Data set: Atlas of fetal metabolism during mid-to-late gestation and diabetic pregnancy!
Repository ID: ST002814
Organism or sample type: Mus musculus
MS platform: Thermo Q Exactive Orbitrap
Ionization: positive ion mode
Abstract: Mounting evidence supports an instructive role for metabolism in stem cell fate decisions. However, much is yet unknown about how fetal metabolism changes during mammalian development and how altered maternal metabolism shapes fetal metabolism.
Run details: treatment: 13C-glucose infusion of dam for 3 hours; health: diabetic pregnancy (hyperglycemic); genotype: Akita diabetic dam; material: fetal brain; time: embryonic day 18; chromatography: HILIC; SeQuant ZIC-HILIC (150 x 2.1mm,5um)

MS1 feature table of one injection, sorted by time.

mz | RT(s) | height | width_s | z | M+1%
204.0475 | 310 | 2.9e4 | 16 | - | -
134.1350 | 310 | 2.1e4 | 13 | - | -
135.0665 | 310 | 2.0e4 | 41 | - | -
134.1009 | 310 | 2.0e4 | 28 | - | -
134.1590 | 310 | 1.7e4 | 12 | - | -
104.0826 | 310 | 1.7e4 | 35 | - | -
221.1126 | 310 | 1.5e4 | 25 | - | -
205.1307 | 313 | 6.0e4 | 19 | - | -
205.1053 | 313 | 4.8e4 | 22 | - | -
212.0523 | 313 | 4.2e4 | 57 | - | -
106.0502 | 313 | 4.0e4 | 25 | - | -
310.1753 | 313 | 2.3e4 | 19 | - | -
143.0725 | 313 | 2.3e4 | 19 | - | -
274.1753 | 313 | 1.7e4 | 25 | - | -
213.1594 | 313 | 1.5e4 | 44 | - | -
212.0614 | 316 | 1.8e5 | 28 | - | -
212.0142 | 316 | 1.8e5 | 57 | - | -
205.0820 | 316 | 1.7e5 | 25 | 1 | 9
245.1603 | 316 | 1.1e5 | 28 | - | -
191.0548 | 316 | 9.1e4 | 25 | - | -
199.0633 | 316 | 6.7e4 | 25 | - | -
138.0126 | 316 | 6.4e4 | 19 | - | -
138.0372 | 316 | 6.0e4 | 22 | - | -
147.0763 | 316 | 5.9e4 | 35 | - | -
201.0867 | 316 | 3.6e4 | 28 | - | -
443.2280 | 316 | 3.3e4 | 25 | - | -
208.0813 | 316 | 3.0e4 | 16 | - | -
184.0719 | 316 | 2.8e4 | 28 | - | -
203.1832 | 316 | 2.5e4 | 53 | - | -
134.0766 | 316 | 2.3e4 | 19 | - | -
420.1965 | 316 | 2.1e4 | 53 | - | -
151.0962 | 316 | 2.0e4 | 25 | - | -
304.2473 | 316 | 1.9e4 | 38 | - | -
170.1173 | 316 | 1.8e4 | 75 | - | -
616.0714 | 316 | 1.6e4 | 25 | - | -
146.0810 | 319 | 9.9e4 | 22 | - | -
327.0072 | 319 | 5.4e4 | 38 | - | -
448.1817 | 319 | 4.4e4 | 16 | - | -
483.1182 | 319 | 4.1e4 | 12 | - | -
201.0213 | 319 | 3.6e4 | 16 | - | -
182.0481 | 319 | 3.4e4 | 12 | - | -
266.1019 | 319 | 3.4e4 | 22 | - | -
367.1495 | 319 | 3.3e4 | 25 | - | -
215.1386 | 319 | 3.2e4 | 63 | - | -
322.0519 | 319 | 2.7e4 | 19 | - | -
410.1231 | 319 | 2.5e4 | 12 | - | -
656.1469 | 319 | 2.5e4 | 19 | - | -
509.1152 | 319 | 2.2e4 | 16 | - | -
325.1597 | 319 | 2.2e4 | 31 | - | -
429.2444 | 319 | 1.5e4 | 31 | - | -
201.1237 | 319 | 1.5e4 | 22 | - | -
199.1691 | 319 | 1.4e4 | 51 | - | -
401.0964 | 322 | 1.9e5 | 13 | - | -
224.1125 | 322 | 1.7e5 | 38 | 1 | 9
444.1368 | 322 | 1.7e5 | 16 | - | -
455.1796 | 322 | 1.6e5 | 22 | 1 | 21
212.0863 | 322 | 1.1e5 | 51 | - | -
245.0157 | 322 | 7.5e4 | 28 | - | -
279.0290 | 322 | 7.3e4 | 19 | - | -
232.1175 | 322 | 7.0e4 | 25 | - | -
192.0500 | 322 | 6.8e4 | 41 | - | -
301.0107 | 322 | 6.7e4 | 22 | - | -
261.1438 | 322 | 6.5e4 | 28 | - | -
445.0603 | 322 | 6.0e4 | 19 | - | -
371.1569 | 322 | 5.4e4 | 19 | - | -
252.1437 | 322 | 2.7e4 | 76 | - | -
645.1051 | 322 | 2.5e4 | 16 | - | -
512.0980 | 322 | 2.5e4 | 22 | - | -
207.1238 | 322 | 2.3e4 | 98 | - | -
257.1238 | 322 | 2.2e4 | 16 | - | -
104.0433 | 322 | 2.1e4 | 16 | - | -
501.0546 | 322 | 2.1e4 | 16 | - | -
256.2628 | 322 | 1.9e4 | 25 | - | -
140.0590 | 322 | 1.6e4 | 22 | - | -
487.1773 | 325 | 1.8e5 | 22 | 1 | 21
212.0840 | 325 | 1.4e5 | 69 | - | -
212.1050 | 325 | 1.3e5 | 85 | - | -
212.1116 | 325 | 1.1e5 | 25 | - | -
348.1410 | 325 | 9.6e4 | 16 | - | -
217.1543 | 325 | 9.4e4 | 25 | - | -
217.0678 | 325 | 7.4e4 | 28 | - | -
239.0076 | 325 | 6.7e4 | 25 | - | -
188.1279 | 325 | 6.3e4 | 31 | - | -
359.1837 | 325 | 5.5e4 | 19 | - | -
212.0748 | 325 | 4.1e4 | 22 | - | -
201.1289 | 325 | 3.4e4 | 19 | - | -
203.1024 | 325 | 3.0e4 | 54 | - | -
197.0584 | 325 | 3.0e4 | 47 | - | -
119.0703 | 325 | 2.9e4 | 22 | - | -
538.0945 | 325 | 2.9e4 | 16 | - | -
295.1283 | 325 | 2.6e4 | 19 | - | -
101.0600 | 325 | 2.1e4 | 25 | - | -
180.0864 | 325 | 2.0e4 | 41 | - | -
466.1186 | 325 | 1.8e4 | 13 | - | -
215.1023 | 325 | 1.8e4 | 22 | - | -
169.1221 | 325 | 1.8e4 | 38 | - | -
527.0513 | 325 | 1.7e4 | 16 | - | -
155.1065 | 325 | 1.5e4 | 50 | - | -
467.0421 | 325 | 1.3e4 | 16 | - | -
222.0967 | 328 | 1.8e5 | 35 | 1 | 10
266.0741 | 328 | 6.3e4 | 35 | - | -
396.1076 | 328 | 5.7e4 | 16 | - | -
312.1645 | 328 | 5.1e4 | 19 | - | -
174.1486 | 328 | 4.0e4 | 25 | - | -
422.1040 | 328 | 3.9e4 | 16 | - | -
182.1022 | 328 | 2.9e4 | 28 | - | -
406.1808 | 328 | 2.2e4 | 41 | - | -
198.1234 | 328 | 2.0e4 | 31 | - | -
245.0894 | 328 | 1.7e4 | 13 | - | -
227.0692 | 328 | 1.2e4 | 25 | - | -
204.0865 | 332 | 1.3e5 | 35 | - | -
118.1012 | 332 | 1.3e5 | 25 | - | -
356.2170 | 332 | 1.2e5 | 25 | 1 | 23
212.1734 | 332 | 8.9e4 | 22 | - | -
292.1495 | 332 | 6.7e4 | 22 | - | -
339.1753 | 332 | 5.9e4 | 22 | - | -
398.1658 | 332 | 5.7e4 | 22 | - | -
158.0445 | 332 | 5.1e4 | 22 | - | -
266.1235 | 332 | 4.4e4 | 25 | - | -
130.0993 | 332 | 4.2e4 | 16 | - | -
195.0876 | 332 | 3.9e4 | 302 | - | -
353.1910 | 332 | 3.6e4 | 28 | - | -
408.1076 | 332 | 3.0e4 | 13 | - | -
500.2953 | 332 | 2.2e4 | 19 | - | -
404.9840 | 332 | 2.2e4 | 28 | - | -
104.0426 | 332 | 2.1e4 | 50 | - | -
238.1279 | 332 | 1.6e4 | 25 | - | -
334.1599 | 332 | 1.6e4 | 13 | - | -
226.1068 | 332 | 1.5e4 | 28 | - | -
81.0452 | 332 | 1.5e4 | 28 | - | -
373.1708 | 335 | 1.9e5 | 19 | 1 | 15
118.0898 | 335 | 1.4e5 | 22 | 1 | 16
304.1495 | 335 | 1.0e5 | 19 | - | -
118.0684 | 335 | 9.2e4 | 19 | - | -
238.0739 | 335 | 8.9e4 | 25 | - | -
130.0648 | 335 | 8.5e4 | 16 | - | -
118.1033 | 335 | 8.3e4 | 25 | - | -
334.1752 | 335 | 7.6e4 | 22 | - | -
130.0946 | 335 | 5.3e4 | 19 | - | -
159.1126 | 335 | 4.9e4 | 116 | - | -
245.0762 | 335 | 4.2e4 | 28 | - | -
278.1229 | 335 | 4.0e4 | 19 | - | -
176.1278 | 335 | 3.4e4 | 38 | - | -
186.0758 | 335 | 3.2e4 | 41 | - | -
130.0749 | 335 | 3.1e4 | 22 | - | -
196.0966 | 335 | 2.6e4 | 28 | - | -
197.0530 | 335 | 2.6e4 | 25 | - | -
274.1390 | 335 | 2.5e4 | 28 | - | -
196.0632 | 335 | 2.4e4 | 16 | - | -
323.1625 | 335 | 2.2e4 | 22 | - | -
357.2007 | 335 | 2.0e4 | 22 | - | -
434.1046 | 335 | 1.9e4 | 19 | - | -
124.0969 | 335 | 1.8e4 | 41 | - | -
351.1752 | 338 | 1.2e5 | 19 | - | -
368.2170 | 338 | 1.1e5 | 25 | 1 | 23
300.1910 | 338 | 1.1e5 | 22 | - | -
364.1703 | 338 | 1.1e5 | 16 | - | -
259.1646 | 338 | 1.1e5 | 19 | - | -
352.1698 | 338 | 5.6e4 | 19 | - | -
244.0791 | 338 | 5.1e4 | 44 | - | -
244.1107 | 338 | 4.0e4 | 22 | - | -
436.1911 | 338 | 3.4e4 | 16 | - | -
288.2021 | 338 | 3.4e4 | 38 | - | -
177.0865 | 338 | 3.0e4 | 25 | - | -
478.1452 | 338 | 2.9e4 | 28 | - | -
233.1491 | 338 | 2.9e4 | 19 | - | -
164.0737 | 338 | 2.3e4 | 31 | - | -
381.1644 | 338 | 2.0e4 | 13 | - | -
301.1498 | 338 | 1.3e4 | 28 | - | -
267.0581 | 341 | 1.8e5 | 28 | 1 | 12
130.0903 | 341 | 1.7e5 | 25 | - | -
116.0354 | 341 | 1.5e5 | 35 | - | -
281.1349 | 341 | 1.0e5 | 19 | - | -
130.0659 | 341 | 8.7e4 | 22 | - | -
130.1037 | 341 | 7.8e4 | 31 | - | -
130.1078 | 341 | 7.2e4 | 19 | - | -
448.1916 | 341 | 6.7e4 | 19 | - | -
130.0927 | 341 | 5.8e4 | 19 | - | -
130.0766 | 341 | 5.4e4 | 22 | - | -
130.0964 | 341 | 4.7e4 | 22 | - | -
378.1318 | 341 | 4.4e4 | 31 | - | -
235.0920 | 341 | 3.9e4 | 31 | - | -
155.0101 | 341 | 3.5e4 | 19 | - | -
284.0885 | 341 | 2.6e4 | 16 | - | -
269.1349 | 341 | 2.3e4 | 13 | - | -
442.2534 | 341 | 2.0e4 | 16 | - | -
162.0499 | 341 | 2.0e4 | 16 | - | -
230.1130 | 341 | 1.3e4 | 13 | - | -
200.1212 | 341 | 1.2e4 | 19 | - | -
152.0679 | 344 | 1.0e5 | 25 | - | -
194.1020 | 344 | 9.8e4 | 47 | - | -
319.1127 | 344 | 8.8e4 | 22 | - | -
130.1590 | 344 | 3.4e4 | 28 | - | -
273.0474 | 344 | 2.8e4 | 28 | - | -
283.0318 | 344 | 2.6e4 | 16 | - | -
410.2248 | 344 | 2.4e4 | 16 | - | -
174.0383 | 344 | 2.0e4 | 16 | - | -
216.1226 | 344 | 2.0e4 | 28 | - | -
130.1016 | 347 | 1.4e5 | 35 | - | -
130.0691 | 347 | 8.6e4 | 25 | - | -
257.0736 | 347 | 6.8e4 | 25 | - | -
359.1547 | 347 | 3.6e4 | 19 | - | -
316.1146 | 350 | 8.6e4 | 19 | - | -
337.1595 | 350 | 6.1e4 | 32 | - | -
786.1605 | 350 | 6.1e4 | 22 | - | -
350.1546 | 350 | 5.4e4 | 16 | - | -
267.1193 | 350 | 5.3e4 | 22 | - | -
330.1681 | 350 | 4.1e4 | 69 | - | -
434.1754 | 350 | 3.4e4 | 29 | - | -
212.0734 | 350 | 3.0e4 | 88 | - | -
320.1594 | 350 | 3.0e4 | 22 | - | -
174.0499 | 350 | 2.9e4 | 25 | - | -
416.0269 | 350 | 2.7e4 | 31 | - | -
171.0991 | 350 | 2.2e4 | 44 | - | -
160.0966 | 354 | 1.1e5 | 57 | - | -
154.0262 | 354 | 7.2e4 | 22 | - | -
160.0342 | 354 | 6.4e4 | 29 | - | -
381.1788 | 354 | 3.5e4 | 12 | - | -
245.1239 | 354 | 3.3e4 | 13 | - | -
246.1333 | 354 | 2.3e4 | 66 | - | -
230.1331 | 354 | 2.3e4 | 25 | - | -
354.2012 | 357 | 1.6e5 | 32 | 1 | 20
309.1469 | 357 | 7.6e4 | 32 | - | -
253.1153 | 357 | 6.7e4 | 19 | - | -
245.1061 | 357 | 3.6e4 | 44 | - | -
265.1386 | 357 | 3.3e4 | 22 | - | -
231.2264 | 357 | 3.0e4 | 19 | - | -
196.0802 | 357 | 2.7e4 | 158 | - | -
232.1308 | 357 | 2.3e4 | 19 | - | -
117.0399 | 360 | 1.8e5 | 19 | - | -
286.1752 | 360 | 1.1e5 | 35 | - | -
498.2789 | 360 | 5.2e4 | 22 | - | -
244.1286 | 360 | 5.0e4 | 25 | - | -
235.1468 | 360 | 4.0e4 | 19 | - | -
211.1048 | 360 | 3.5e4 | 19 | - | -
217.1179 | 360 | 3.1e4 | 29 | - | -
141.1132 | 360 | 2.0e4 | 110 | - | -
150.1123 | 360 | 1.9e4 | 88 | - | -
229.1542 | 363 | 1.9e5 | 28 | - | -
231.1697 | 363 | 1.8e5 | 22 | - | -
297.1439 | 363 | 1.5e5 | 19 | - | -
119.0486 | 363 | 1.2e5 | 16 | - | -
158.0922 | 363 | 7.5e4 | 25 | - | -
284.0981 | 363 | 6.8e4 | 28 | - | -
157.0970 | 363 | 6.6e4 | 44 | - | -
140.0591 | 363 | 2.8e4 | 19 | - | -
163.0533 | 363 | 2.2e4 | 29 | - | -
357.2119 | 363 | 1.6e4 | 38 | - | -
147.0438 | 366 | 1.3e5 | 25 | - | -
204.0628 | 366 | 1.3e5 | 25 | - | -
226.0445 | 366 | 1.1e5 | 25 | - | -
123.0441 | 366 | 9.9e4 | 19 | - | -
220.0366 | 366 | 7.0e4 | 19 | - | -
182.0154 | 366 | 6.5e4 | 32 | - | -
182.1477 | 366 | 6.5e4 | 22 | - | -
182.0727 | 366 | 5.7e4 | 26 | - | -
272.0792 | 366 | 5.6e4 | 25 | - | -
369.2120 | 366 | 4.8e4 | 25 | - | -
190.1434 | 366 | 4.3e4 | 19 | - | -
363.1540 | 366 | 4.1e4 | 16 | - | -
224.0583 | 366 | 3.8e4 | 29 | - | -
306.0800 | 366 | 3.3e4 | 22 | - | -
183.0781 | 366 | 2.6e4 | 13 | - | -
354.2841 | 366 | 2.1e4 | 85 | - | -
365.2059 | 366 | 2.1e4 | 82 | - | -
219.1335 | 369 | 1.0e5 | 38 | - | -
198.0887 | 369 | 7.8e4 | 25 | - | -
203.1023 | 369 | 4.7e4 | 29 | - | -
180.0685 | 369 | 3.1e4 | 19 | - | -
160.1862 | 373 | 1.9e5 | 19 | - | -
162.0826 | 373 | 1.3e5 | 22 | - | -
393.1679 | 373 | 1.1e5 | 32 | - | -
371.1122 | 373 | 1.1e5 | 22 | - | -
254.1229 | 373 | 1.0e5 | 28 | - | -
350.1007 | 373 | 8.8e4 | 22 | - | -
182.0925 | 373 | 4.8e4 | 50 | - | -
155.0425 | 373 | 3.6e4 | 25 | - | -
372.0825 | 373 | 3.2e4 | 13 | - | -
243.1082 | 373 | 2.4e4 | 26 | - | -
169.1333 | 373 | 2.2e4 | 255 | - | -
162.0851 | 376 | 1.9e5 | 19 | - | -
160.0784 | 376 | 1.8e5 | 16 | - | -
162.1031 | 376 | 1.8e5 | 25 | - | -
162.0964 | 376 | 1.6e5 | 22 | - | -
162.1259 | 376 | 1.5e5 | 19 | - | -
188.0348 | 376 | 1.3e5 | 22 | - | -
160.1396 | 376 | 1.1e5 | 19 | - | -
182.0541 | 376 | 7.3e4 | 28 | - | -
160.1054 | 376 | 5.1e4 | 13 | - | -
160.1465 | 376 | 4.7e4 | 19 | - | -
246.1444 | 376 | 3.2e4 | 19 | - | -
172.0964 | 376 | 2.8e4 | 44 | - | -
148.0424 | 376 | 2.8e4 | 22 | - | -
379.1700 | 376 | 2.6e4 | 32 | - | -
188.1280 | 376 | 2.3e4 | 54 | - | -
234.9819 | 376 | 2.2e4 | 22 | - | -
201.1230 | 376 | 2.0e4 | 22 | - | -
161.1302 | 379 | 6.8e4 | 25 | - | -
344.1332 | 379 | 6.0e4 | 19 | - | -
175.0575 | 379 | 4.6e4 | 25 | - | -
122.0455 | 379 | 3.7e4 | 16 | - | -
149.0263 | 379 | 3.0e4 | 19 | - | -
194.1385 | 379 | 2.2e4 | 63 | - | -
118.1209 | 379 | 2.1e4 | 28 | - | -
83.0609 | 379 | 1.8e4 | 25 | - | -
162.1217 | 382 | 1.9e5 | 16 | - | -
162.1011 | 382 | 1.1e5 | 25 | - | -
123.0404 | 382 | 7.4e4 | 135 | - | -
146.0981 | 382 | 7.1e4 | 22 | - | -
213.0633 | 382 | 6.6e4 | 19 | - | -
146.0703 | 382 | 6.5e4 | 19 | - | -
162.0992 | 382 | 6.5e4 | 25 | - | -
175.0819 | 382 | 5.0e4 | 16 | - | -
111.0555 | 382 | 4.4e4 | 244 | - | -
364.1164 | 382 | 4.0e4 | 16 | - | -
146.1354 | 382 | 3.9e4 | 22 | - | -
146.1114 | 382 | 3.8e4 | 16 | - | -
274.1866 | 382 | 3.8e4 | 19 | - | -
160.1220 | 382 | 3.6e4 | 16 | - | -
175.1688 | 382 | 3.0e4 | 22 | - | -
472.2391 | 382 | 2.5e4 | 19 | - | -
205.0855 | 382 | 2.0e4 | 31 | - | -
160.1541 | 385 | 1.3e5 | 29 | - | -
596.2154 | 385 | 6.7e4 | 19 | - | -
144.1017 | 385 | 6.0e4 | 28 | - | -
247.1285 | 385 | 5.9e4 | 25 | - | -
116.1435 | 385 | 3.6e4 | 22 | - | -
276.1436 | 385 | 2.6e4 | 19 | - | -
112.0759 | 385 | 2.5e4 | 19 | - | -
329.0045 | 385 | 2.4e4 | 41 | - | -
212.0119 | 388 | 1.7e5 | 25 | 1 | 21
206.0626 | 388 | 8.8e4 | 19 | - | -
209.0725 | 388 | 7.6e4 | 22 | - | -
139.0177 | 388 | 7.4e4 | 82 | - | -
270.1190 | 388 | 5.5e4 | 25 | - | -
145.0494 | 388 | 4.9e4 | 22 | - | -
104.0426 | 388 | 4.7e4 | 22 | - | -
398.1298 | 388 | 4.4e4 | 19 | - | -
175.1338 | 388 | 4.0e4 | 19 | - | -
104.0589 | 388 | 4.0e4 | 19 | - | -
129.0659 | 388 | 3.9e4 | 25 | - | -
104.0824 | 388 | 3.8e4 | 34 | - | -
414.1393 | 388 | 3.2e4 | 28 | - | -
145.0971 | 388 | 2.9e4 | 22 | - | -
234.1081 | 388 | 2.7e4 | 35 | - | -
201.1072 | 388 | 2.7e4 | 34 | - | -
244.1176 | 388 | 2.3e4 | 37 | - | -
260.0737 | 388 | 2.2e4 | 16 | - | -
177.0866 | 388 | 2.0e4 | 16 | - | -
276.1551 | 388 | 1.8e4 | 16 | - | -
238.0920 | 388 | 1.7e4 | 16 | - | -
118.0997 | 388 | 1.7e4 | 13 | - | -
269.0391 | 391 | 1.6e5 | 22 | - | -
162.0556 | 391 | 1.3e5 | 16 | - | -
162.0598 | 391 | 8.9e4 | 28 | - | -
76.0399 | 391 | 7.7e4 | 44 | - | -
342.2015 | 391 | 6.1e4 | 25 | - | -
279.1180 | 391 | 5.6e4 | 22 | - | -
262.1282 | 391 | 5.3e4 | 19 | - | -
199.1003 | 391 | 5.1e4 | 28 | - | -
160.0605 | 391 | 4.6e4 | 19 | - | -
344.0889 | 391 | 4.2e4 | 25 | - | -
207.0657 | 391 | 4.2e4 | 19 | - | -
230.0419 | 391 | 4.0e4 | 16 | - | -
291.0206 | 391 | 3.0e4 | 16 | - | -
163.0711 | 391 | 2.9e4 | 19 | - | -
244.0786 | 391 | 2.9e4 | 25 | - | -
208.0691 | 391 | 2.6e4 | 12 | - | -
419.1370 | 391 | 2.2e4 | 28 | - | -
147.1015 | 391 | 2.0e4 | 22 | - | -
158.1175 | 391 | 1.6e4 | 22 | - | -
220.0296 | 391 | 1.4e4 | 12 | - | -
181.0081 | 391 | 1.3e4 | 12 | - | -
167.0483 | 395 | 1.0e5 | 22 | - | -
164.0666 | 395 | 7.6e4 | 47 | - | -
275.1344 | 395 | 5.9e4 | 22 | - | -
212.0557 | 395 | 5.4e4 | 41 | - | -
150.0759 | 395 | 5.2e4 | 35 | - | -
277.0889 | 395 | 3.5e4 | 22 | - | -
156.1019 | 395 | 3.1e4 | 25 | - | -
158.0811 | 395 | 2.9e4 | 50 | - | -
480.1265 | 395 | 2.6e4 | 12 | - | -
214.0320 | 395 | 2.2e4 | 19 | - | -
295.1130 | 395 | 2.1e4 | 16 | - | -
218.1019 | 395 | 2.1e4 | 41 | - | -
204.0976 | 398 | 8.5e4 | 25 | - | -
220.0635 | 398 | 6.9e4 | 22 | - | -
254.0689 | 398 | 4.0e4 | 22 | - | -
168.0766 | 398 | 3.8e4 | 22 | - | -
330.1289 | 398 | 3.5e4 | 22 | - | -
104.0435 | 398 | 3.1e4 | 28 | - | -
250.0737 | 398 | 2.9e4 | 16 | - | -
413.0966 | 398 | 2.8e4 | 13 | - | -
174.0395 | 398 | 2.7e4 | 38 | - | -
123.0553 | 398 | 2.4e4 | 40 | - | -
205.1007 | 398 | 2.3e4 | 16 | - | -
127.0502 | 398 | 2.3e4 | 16 | - | -
203.0739 | 398 | 2.3e4 | 22 | - | -
305.1271 | 398 | 2.0e4 | 16 | - | -
180.0441 | 398 | 1.7e4 | 16 | - | -
